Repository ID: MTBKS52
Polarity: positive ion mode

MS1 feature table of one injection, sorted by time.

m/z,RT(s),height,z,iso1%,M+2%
622.245,473,4.1e0,-,-,-
602.356,473,1.7e1,-,-,-
202.019,473,8.8e0,-,-,-
608.310,473,8.1e0,-,-,-
137.967,473,4.2e0,-,-,-
129.963,473,4.1e0,-,-,-
101.014,473,4.1e0,-,-,-
531.302,474,3.6e1,-,-,-
568.326,474,2.4e1,-,-,-
130.973,474,4.3e1,-,-,-
102.095,474,2.2e1,-,-,-
607.323,474,1.9e1,-,-,-
303.884,474,8.1e0,-,-,-
199.996,474,4.1e0,-,-,-
299.246,475,1.5e1,-,-,-
583.298,475,4.1e0,-,-,-
159.969,475,1.0e1,-,-,-
637.234,475,1.0e1,-,-,-
139.994,476,2.3e1,-,-,-
100.015,476,8.1e0,-,-,-
605.295,476,6.1e0,-,-,-
112.967,476,1.3e1,-,-,-
202.012,476,4.1e0,-,-,-
126.959,477,5.1e0,-,-,-
102.099,477,2.4e1,-,-,-
185.990,478,2.0e1,-,-,-
145.931,478,6.6e0,-,-,-
111.524,479,1.3e1,-,-,-
531.315,480,2.1e1,-,-,-
169.989,480,1.7e1,-,-,-
551.323,480,8.1e0,-,-,-
182.993,481,2.9e1,-,-,-
100.513,481,2.7e1,-,-,-
583.297,481,4.1e0,-,-,-
102.013,481,4.1e0,-,-,-
101.509,481,4.1e0,-,-,-
302.269,482,1.0e1,-,-,-
130.972,483,4.4e1,-,-,-
638.252,483,3.3e1,-,-,-
531.302,483,1.8e1,-,-,-
568.331,483,1.3e1,-,-,-
117.970,483,5.1e0,-,-,-
201.016,484,3.1e1,-,-,-
126.960,484,6.1e0,-,-,-
185.995,484,1.9e1,-,-,-
102.019,484,5.2e0,-,-,-
163.996,485,5.1e0,-,-,-
149.032,486,9.3e0,-,-,-
169.981,486,2.0e1,-,-,-
114.975,486,1.3e1,-,-,-
112.521,486,9.1e0,-,-,-
110.526,486,5.1e0,-,-,-
201.015,487,3.6e1,-,-,-
549.305,487,1.7e1,-,-,-
241.889,487,1.4e1,-,-,-
115.968,488,2.1e1,-,-,-
117.960,488,5.2e0,-,-,-
182.992,489,3.4e1,-,-,-
100.510,490,2.2e1,-,-,-
101.077,490,6.1e0,-,-,-
117.941,490,6.1e0,-,-,-
139.994,491,2.1e1,-,-,-
142.970,491,1.4e1,-,-,-
185.990,491,2.2e1,-,-,-
112.520,493,8.8e0,-,-,-
111.989,494,2.1e1,-,-,-
241.895,494,2.0e1,-,-,-
159.972,494,1.5e1,-,-,-
147.976,494,5.1e0,-,-,-
186.969,494,3.5e1,-,-,-
100.014,494,5.1e0,-,-,-
114.975,495,7.1e0,-,-,-
165.994,495,5.7e0,-,-,-
304.905,496,5.1e0,-,-,-
126.970,496,7.1e0,-,-,-
171.999,497,1.4e1,-,-,-
110.521,497,6.1e0,-,-,-
175.147,497,4.1e0,-,-,-
130.973,498,4.3e1,-,-,-
145.974,498,9.0e0,-,-,-
156.964,498,5.1e0,-,-,-
101.073,499,4.1e0,-,-,-
115.971,500,1.9e1,-,-,-
142.973,500,1.8e1,-,-,-
143.048,500,4.1e0,-,-,-
137.988,501,5.8e0,-,-,-
182.997,502,2.9e1,-,-,-
139.999,503,1.6e1,-,-,-
201.014,503,2.9e1,-,-,-
126.968,504,5.1e0,-,-,-
130.971,504,4.4e1,-,-,-
139.990,504,2.6e1,-,-,-
145.933,504,8.1e0,-,-,-
143.962,505,1.4e1,-,-,-
147.975,505,5.1e0,-,-,-
153.128,506,4.1e0,-,-,-
110.523,506,5.1e0,-,-,-
112.965,507,1.3e1,-,-,-
139.030,507,4.1e0,-,-,-
169.983,507,1.9e1,-,-,-
117.967,507,7.1e0,-,-,-
182.989,508,3.1e1,-,-,-
125.981,508,6.1e0,-,-,-
117.933,508,4.1e0,-,-,-
102.512,509,4.1e0,-,-,-
101.078,509,5.1e0,-,-,-
282.914,510,4.1e0,-,-,-
497.320,510,6.1e0,-,-,-
113.020,512,1.1e1,-,-,-
111.986,513,3.1e1,-,-,-
126.959,513,7.1e0,-,-,-
241.891,513,2.2e1,-,-,-
159.973,513,1.5e1,-,-,-
115.969,514,2.3e1,-,-,-
155.003,514,3.4e1,-,-,-
100.511,515,2.0e1,-,-,-
169.987,515,1.3e1,-,-,-
243.891,515,7.1e0,-,-,-
187.972,515,7.1e0,-,-,-
114.978,517,7.1e0,-,-,-
102.037,517,4.3e0,-,-,-
141.001,517,1.0e1,-,-,-
156.006,517,7.1e0,-,-,-
127.967,517,4.1e0,-,-,-
159.980,518,1.6e1,-,-,-
100.014,518,1.1e1,-,-,-
107.074,518,5.1e0,-,-,-
258.890,518,1.3e1,-,-,-
113.068,518,7.1e0,-,-,-
101.012,518,4.1e0,-,-,-
149.961,519,1.0e1,-,-,-
145.962,519,1.3e1,-,-,-
143.965,520,1.9e1,-,-,-
113.022,520,9.1e0,-,-,-
102.134,520,4.1e0,-,-,-
111.528,521,1.5e1,-,-,-
158.012,521,1.1e1,-,-,-
102.094,522,2.1e1,-,-,-
111.525,522,1.6e1,-,-,-
182.994,524,2.9e1,-,-,-
115.972,524,1.5e1,-,-,-
113.015,524,5.1e0,-,-,-
155.006,525,4.1e1,-,-,-
112.519,525,8.1e0,-,-,-
100.514,525,2.5e1,-,-,-
102.022,525,7.1e0,-,-,-
112.022,526,4.4e1,-,-,-
101.076,526,4.1e0,-,-,-
114.974,526,1.2e1,-,-,-
476.298,526,7.1e0,-,-,-
108.965,526,5.1e0,-,-,-
101.512,526,4.1e0,-,-,-
102.096,527,2.0e1,-,-,-
184.995,527,1.5e1,-,-,-
160.994,527,4.1e0,-,-,-
117.968,528,6.2e0,-,-,-
110.520,528,6.1e0,-,-,-
130.008,528,5.1e0,-,-,-
241.893,528,1.6e1,-,-,-
141.002,528,9.1e0,-,-,-
258.894,529,1.2e1,-,-,-
145.960,529,7.1e0,-,-,-
143.966,530,1.7e1,-,-,-
201.014,530,3.4e1,-,-,-
242.888,530,5.1e0,-,-,-
100.010,530,4.1e0,-,-,-
115.968,531,2.7e1,-,-,-
185.991,531,2.1e1,-,-,-
102.040,531,5.1e0,-,-,-
156.969,532,5.1e0,-,-,-
184.987,532,1.7e1,-,-,-
121.124,532,5.1e0,-,-,-
241.892,533,1.8e1,-,-,-
158.006,533,1.3e1,-,-,-
145.935,533,1.0e1,-,-,-
110.523,533,8.1e0,-,-,-
101.016,533,6.1e0,-,-,-
149.959,533,1.1e1,-,-,-
536.356,533,7.1e0,-,-,-
334.243,533,6.1e0,-,-,-
117.964,533,5.2e0,-,-,-
101.101,534,4.1e0,-,-,-
111.989,534,3.0e1,-,-,-
224.000,534,1.1e1,-,-,-
114.988,534,6.1e0,-,-,-
102.511,534,5.1e0,-,-,-
127.974,535,5.1e0,-,-,-
142.992,535,9.9e0,-,-,-
112.520,535,7.1e0,-,-,-
141.003,535,6.7e0,-,-,-
159.973,536,1.2e1,-,-,-
172.002,536,1.2e1,-,-,-
112.959,536,1.4e1,-,-,-
184.006,536,5.1e0,-,-,-
201.015,537,2.9e1,-,-,-
102.016,537,6.1e0,-,-,-
275.213,537,1.0e1,-,-,-
100.016,537,5.1e0,-,-,-
126.966,538,1.0e1,-,-,-
102.095,539,2.1e1,-,-,-
113.015,539,8.1e0,-,-,-
204.974,539,4.1e0,-,-,-
409.175,539,3.4e1,1,36,-
260.887,539,7.1e0,-,-,-
474.261,540,3.6e1,-,-,-
466.233,540,3.0e1,-,-,-
139.998,540,1.9e1,-,-,-
156.973,540,9.9e0,-,-,-
163.096,540,4.1e0,-,-,-
468.216,541,4.1e0,-,-,-
121.069,542,2.3e1,-,-,-
121.130,542,4.1e0,-,-,-
105.075,542,3.1e1,-,-,-
146.983,542,4.1e0,-,-,-
169.983,543,1.6e1,-,-,-
101.075,543,8.1e0,-,-,-
101.513,543,7.1e0,-,-,-
115.969,543,1.8e1,-,-,-
102.132,543,5.1e0,-,-,-
433.251,544,2.5e1,-,-,-
184.989,544,1.4e1,-,-,-
202.009,544,7.1e0,-,-,-
110.023,545,3.2e1,-,-,-
142.968,545,1.2e1,-,-,-
143.046,545,7.1e0,-,-,-
137.971,545,4.3e0,-,-,-
201.012,546,3.2e1,-,-,-
149.962,546,6.1e0,-,-,-
110.024,547,2.5e1,-,-,-
139.995,547,2.1e1,-,-,-
155.007,547,3.9e1,-,-,-
113.019,547,1.0e1,-,-,-
101.013,547,4.1e0,-,-,-
388.203,548,4.3e1,-,-,-
186.964,548,3.1e1,-,-,-
199.993,548,7.1e0,-,-,-
115.970,548,2.3e1,-,-,-
144.992,548,1.0e1,-,-,-
288.299,549,7.1e0,-,-,-
131.974,549,4.1e0,-,-,-
102.099,550,2.0e1,-,-,-
112.521,550,8.1e0,-,-,-
179.001,550,4.1e0,-,-,-
241.894,550,1.8e1,-,-,-
171.996,550,1.4e1,-,-,-
486.104,552,1.1e1,-,-,-
145.935,552,7.1e0,-,-,-
155.002,553,3.9e1,-,-,-
158.010,553,1.4e1,-,-,-
111.523,554,1.8e1,-,-,-
100.019,554,1.0e1,-,-,-
101.508,554,5.4e0,-,-,-
149.961,554,6.1e0,-,-,-
182.989,555,3.3e1,-,-,-
409.168,555,2.2e1,-,-,-
111.986,555,2.2e1,-,-,-
185.990,555,1.8e1,-,-,-
117.966,555,8.1e0,-,-,-
113.018,555,8.1e0,-,-,-
156.999,555,6.1e0,-,-,-
201.014,556,3.0e1,-,-,-
241.893,556,2.2e1,-,-,-
114.085,556,4.1e0,-,-,-
169.982,556,1.4e1,-,-,-
149.955,556,9.1e0,-,-,-
388.189,557,3.9e1,-,-,-
419.234,557,2.0e1,-,-,-
158.014,557,7.5e0,-,-,-
149.037,557,7.1e0,-,-,-
110.520,557,5.1e0,-,-,-
163.993,558,4.1e0,-,-,-
113.026,558,8.5e0,-,-,-
130.011,558,6.1e0,-,-,-
143.966,559,1.6e1,-,-,-
112.963,559,1.4e1,-,-,-
142.977,559,1.1e1,-,-,-
171.992,560,8.1e0,-,-,-
102.091,561,2.3e1,-,-,-
147.971,561,8.6e0,-,-,-
159.976,562,9.1e0,-,-,-
100.512,562,2.6e1,-,-,-
114.968,563,9.0e0,-,-,-
142.968,564,1.2e1,-,-,-
117.967,564,9.1e0,-,-,-
127.976,564,6.0e0,-,-,-
182.987,565,3.1e1,-,-,-
100.514,565,1.9e1,-,-,-
185.987,565,1.8e1,-,-,-
169.988,565,1.3e1,-,-,-
303.884,565,9.1e0,-,-,-
201.017,565,3.1e1,-,-,-
184.995,565,1.7e1,-,-,-
139.995,566,2.5e1,-,-,-
112.523,566,1.2e1,-,-,-
241.894,566,2.1e1,-,-,-
145.929,567,6.4e0,-,-,-
258.897,567,1.0e1,-,-,-
126.963,567,8.1e0,-,-,-
169.982,568,1.4e1,-,-,-
125.976,568,7.1e0,-,-,-
186.971,568,3.2e1,-,-,-
158.013,568,1.0e1,-,-,-
236.955,568,8.1e0,-,-,-
129.959,568,6.1e0,-,-,-
275.206,569,5.1e0,-,-,-
102.096,571,1.9e1,-,-,-
111.991,571,1.8e1,-,-,-
130.016,571,7.1e0,-,-,-
153.021,571,6.1e0,-,-,-
130.973,571,3.9e1,-,-,-
182.992,571,3.4e1,-,-,-
110.520,571,5.1e0,-,-,-
100.511,572,2.8e1,-,-,-
113.023,572,1.3e1,-,-,-
171.995,572,6.1e0,-,-,-
154.999,573,3.1e1,-,-,-
186.966,573,3.4e1,-,-,-
182.986,573,2.9e1,-,-,-
128.957,574,4.1e1,-,-,-
139.997,574,2.0e1,-,-,-
184.993,574,1.4e1,-,-,-
185.991,575,1.5e1,-,-,-
156.009,575,4.5e0,-,-,-
143.964,577,2.0e1,-,-,-
114.976,577,1.0e1,-,-,-
149.964,577,5.1e0,-,-,-
127.980,578,5.1e0,-,-,-
125.984,578,5.1e0,-,-,-
111.990,579,1.8e1,-,-,-
112.524,579,1.0e1,-,-,-
128.957,579,3.9e1,-,-,-
113.019,579,1.0e1,-,-,-
102.096,580,2.5e1,-,-,-
101.078,580,9.1e0,-,-,-
201.015,580,2.8e1,-,-,-
171.994,581,1.3e1,-,-,-
138.986,582,4.1e0,-,-,-
110.025,582,3.1e1,-,-,-
185.995,582,1.5e1,-,-,-
139.995,583,3.0e1,-,-,-
115.970,583,2.0e1,-,-,-
111.521,583,1.7e1,-,-,-
126.966,583,6.1e0,-,-,-
107.077,583,4.1e0,-,-,-
241.888,584,2.1e1,-,-,-
159.975,584,9.1e0,-,-,-
183.088,585,2.0e1,-,-,-
101.079,585,9.9e0,-,-,-
182.987,586,3.6e1,-,-,-
182.203,587,4.1e0,-,-,-
182.989,587,3.0e1,-,-,-
186.967,588,3.1e1,-,-,-
102.132,588,5.1e0,-,-,-
100.512,588,3.1e1,-,-,-
101.007,588,4.1e0,-,-,-
183.084,589,1.2e1,-,-,-
109.024,589,4.1e0,-,-,-
102.015,590,5.1e0,-,-,-
102.032,590,8.1e0,-,-,-
145.929,590,7.1e0,-,-,-
246.884,590,5.1e0,-,-,-
141.003,591,1.3e1,-,-,-
155.006,592,3.0e1,-,-,-
201.020,592,2.7e1,-,-,-
102.096,592,1.4e1,-,-,-
117.967,592,1.0e1,-,-,-
242.896,593,6.1e0,-,-,-
107.073,593,5.1e0,-,-,-
111.984,594,1.4e1,-,-,-
159.974,594,1.4e1,-,-,-
128.960,594,2.8e1,-,-,-
114.973,594,7.1e0,-,-,-
143.970,595,1.6e1,-,-,-
114.017,595,4.1e0,-,-,-
115.970,595,2.4e1,-,-,-
284.918,595,4.1e0,-,-,-
112.529,596,8.7e0,-,-,-
140.967,597,6.1e0,-,-,-
184.993,598,1.9e1,-,-,-
143.964,598,1.7e1,-,-,-
101.512,598,5.1e0,-,-,-
139.995,598,2.7e1,-,-,-
102.512,598,4.1e0,-,-,-
155.004,599,3.4e1,-,-,-
213.902,599,7.1e0,-,-,-
112.963,600,7.1e0,-,-,-
110.521,600,5.1e0,-,-,-
182.992,600,3.7e1,-,-,-
223.993,600,7.1e0,-,-,-
461.282,601,4.1e0,-,-,-
113.019,602,1.1e1,-,-,-
109.522,602,4.1e0,-,-,-
241.893,603,2.2e1,-,-,-
112.522,603,1.5e1,-,-,-
153.020,604,5.1e0,-,-,-
102.041,605,5.5e0,-,-,-
186.956,605,2.0e1,-,-,-
102.093,606,1.9e1,-,-,-
100.015,606,1.0e1,-,-,-
130.970,607,2.6e1,-,-,-
